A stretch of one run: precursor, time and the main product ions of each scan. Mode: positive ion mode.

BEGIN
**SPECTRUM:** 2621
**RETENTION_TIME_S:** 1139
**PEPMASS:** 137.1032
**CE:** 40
(61.022, 10)
(90.095, 100)
(119.059, 10)
(137.103, 25)
END

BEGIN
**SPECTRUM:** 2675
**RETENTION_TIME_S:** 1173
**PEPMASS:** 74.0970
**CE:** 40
(51.291, 2)
(54.236, 2)
(57.148, 3)
(61.345, 2)
(74.097, 100)
END

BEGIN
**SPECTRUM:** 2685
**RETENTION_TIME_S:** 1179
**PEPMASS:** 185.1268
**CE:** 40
(61.915, 29)
(64.051, 63)
(71.043, 28)
(75.076, 100)
(84.949, 41)
(185.127, 93)
END

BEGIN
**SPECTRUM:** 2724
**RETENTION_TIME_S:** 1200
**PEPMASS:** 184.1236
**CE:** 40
(52.006, 85)
(66.519, 82)
(115.404, 88)
(133.843, 100)
(157.083, 92)
END

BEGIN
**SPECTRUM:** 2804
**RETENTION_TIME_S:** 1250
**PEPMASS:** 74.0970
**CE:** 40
(64.079, 2)
(74.097, 100)
END

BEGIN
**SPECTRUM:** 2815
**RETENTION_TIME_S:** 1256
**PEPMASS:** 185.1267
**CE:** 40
(60.903, 15)
(64.051, 67)
(75.076, 100)
(122.085, 32)
(185.127, 95)
END

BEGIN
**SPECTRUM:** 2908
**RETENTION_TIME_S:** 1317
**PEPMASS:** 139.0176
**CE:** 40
(56.965, 100)
(69.884, 65)
(116.149, 72)
(121.039, 70)
END

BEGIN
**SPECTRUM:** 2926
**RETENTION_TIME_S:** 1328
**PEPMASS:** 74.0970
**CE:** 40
(50.377, 2)
(61.940, 2)
(74.097, 100)
END

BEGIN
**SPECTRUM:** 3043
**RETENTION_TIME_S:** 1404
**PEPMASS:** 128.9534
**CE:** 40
(52.504, 20)
(62.983, 45)
(112.100, 26)
(128.954, 100)
END

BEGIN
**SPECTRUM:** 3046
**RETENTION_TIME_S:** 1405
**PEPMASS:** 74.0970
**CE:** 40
(53.588, 2)
(74.097, 100)
END

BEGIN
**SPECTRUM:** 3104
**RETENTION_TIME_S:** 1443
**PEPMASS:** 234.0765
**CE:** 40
(106.986, 26)
(112.845, 22)
(144.993, 93)
(226.200, 31)
(234.076, 100)
END

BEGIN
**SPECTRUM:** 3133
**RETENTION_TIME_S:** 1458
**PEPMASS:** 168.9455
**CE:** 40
(95.042, 7)
(100.995, 6)
(128.954, 100)
(133.837, 6)
END

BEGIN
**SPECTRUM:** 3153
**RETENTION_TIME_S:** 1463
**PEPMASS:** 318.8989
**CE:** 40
(54.006, 3)
(128.954, 100)
(216.197, 9)
(216.224, 23)
(226.187, 4)
(234.918, 6)
(274.910, 62)
END

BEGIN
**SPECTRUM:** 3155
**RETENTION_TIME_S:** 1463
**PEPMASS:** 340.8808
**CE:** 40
(86.953, 7)
(121.963, 6)
(128.954, 87)
(160.183, 7)
(215.074, 100)
(234.917, 16)
(313.360, 8)
(340.882, 34)
END

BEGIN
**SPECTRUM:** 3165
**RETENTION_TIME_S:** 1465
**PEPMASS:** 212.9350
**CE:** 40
(52.148, 35)
(66.220, 41)
(128.954, 100)
END

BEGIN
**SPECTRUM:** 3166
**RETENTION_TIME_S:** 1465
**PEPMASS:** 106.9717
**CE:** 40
(51.291, 87)
(62.982, 100)
(69.787, 78)
(96.546, 79)
(99.190, 96)
END

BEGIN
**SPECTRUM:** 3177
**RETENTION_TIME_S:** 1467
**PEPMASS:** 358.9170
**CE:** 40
(50.269, 24)
(56.052, 25)
(61.336, 24)
(133.841, 25)
(219.546, 100)
(303.548, 27)
(353.428, 34)
END

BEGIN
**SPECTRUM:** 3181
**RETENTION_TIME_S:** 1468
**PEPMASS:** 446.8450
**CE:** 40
(62.982, 10)
(128.953, 100)
(133.843, 7)
(167.023, 8)
(181.913, 7)
(279.260, 8)
(324.010, 7)
(340.880, 15)
(347.722, 7)
(353.426, 8)
(446.846, 96)
END

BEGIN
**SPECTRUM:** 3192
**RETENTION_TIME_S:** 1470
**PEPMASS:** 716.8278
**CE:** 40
(128.954, 91)
(134.155, 7)
(157.074, 10)
(214.894, 94)
(446.846, 10)
(486.770, 9)
(486.839, 100)
(499.829, 34)
(530.829, 44)
END

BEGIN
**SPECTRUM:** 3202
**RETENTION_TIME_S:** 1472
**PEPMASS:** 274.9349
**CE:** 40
(62.982, 4)
(102.040, 3)
(113.093, 3)
(128.954, 100)
(234.917, 10)
END

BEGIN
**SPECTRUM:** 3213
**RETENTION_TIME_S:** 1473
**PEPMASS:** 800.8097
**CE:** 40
(53.945, 5)
(71.919, 4)
(128.953, 50)
(133.841, 6)
(157.082, 7)
(177.889, 4)
(215.185, 5)
(426.739, 6)
(552.810, 100)
(583.809, 11)
(614.809, 7)
(628.344, 6)
END

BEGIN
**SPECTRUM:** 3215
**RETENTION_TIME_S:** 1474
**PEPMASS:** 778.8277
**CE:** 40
(128.954, 70)
(279.260, 11)
(486.838, 100)
(530.827, 69)
(567.138, 11)
(628.349, 12)
END

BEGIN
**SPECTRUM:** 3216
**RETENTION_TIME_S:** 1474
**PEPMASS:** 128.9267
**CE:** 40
(52.901, 7)
(61.975, 7)
(62.982, 100)
END

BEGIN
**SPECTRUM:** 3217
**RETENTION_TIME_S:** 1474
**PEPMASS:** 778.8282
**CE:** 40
(80.019, 12)
(128.954, 96)
(157.080, 21)
(186.934, 13)
(211.859, 15)
(279.259, 16)
(353.423, 21)
(446.842, 15)
(486.840, 100)
(530.829, 74)
(689.787, 15)
(710.399, 22)
END

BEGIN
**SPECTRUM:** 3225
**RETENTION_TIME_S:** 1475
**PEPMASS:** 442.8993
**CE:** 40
(76.545, 100)
(93.835, 87)
(353.431, 100)
END

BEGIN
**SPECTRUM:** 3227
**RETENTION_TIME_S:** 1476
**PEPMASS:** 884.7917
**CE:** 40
(61.935, 6)
(73.062, 6)
(120.026, 7)
(128.954, 24)
(214.973, 100)
(226.205, 7)
(248.244, 7)
(592.800, 19)
(605.789, 18)
(628.320, 9)
(636.790, 27)
END

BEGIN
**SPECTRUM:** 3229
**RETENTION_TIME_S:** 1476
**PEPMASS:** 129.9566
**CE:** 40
(51.020, 6)
(56.548, 6)
(62.983, 36)
(101.244, 6)
(125.414, 5)
(129.957, 100)
END

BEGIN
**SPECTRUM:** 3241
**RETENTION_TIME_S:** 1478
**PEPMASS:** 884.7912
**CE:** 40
(128.954, 100)
(342.169, 19)
(353.437, 20)
(513.915, 20)
(592.801, 45)
(605.788, 62)
(636.797, 83)
(712.078, 28)
(712.208, 20)
(790.705, 20)
END

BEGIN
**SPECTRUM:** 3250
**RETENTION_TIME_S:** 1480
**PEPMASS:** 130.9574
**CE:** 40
(51.746, 94)
(69.605, 87)
(75.781, 86)
(88.823, 93)
(130.958, 100)
END

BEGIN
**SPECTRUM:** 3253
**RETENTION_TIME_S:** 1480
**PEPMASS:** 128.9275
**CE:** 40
(51.291, 5)
(61.975, 11)
(62.982, 100)
(69.418, 5)
END

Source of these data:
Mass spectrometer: Thermo Q Exactive Orbitrap
This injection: run type: medium control; treatment: untreated; material: DMEM with 10% fetal bovine serum; chromatography: HILIC; SeQuant ZIC-pHILIC 5um polymer, 150x2.1mm; group: NT
Title: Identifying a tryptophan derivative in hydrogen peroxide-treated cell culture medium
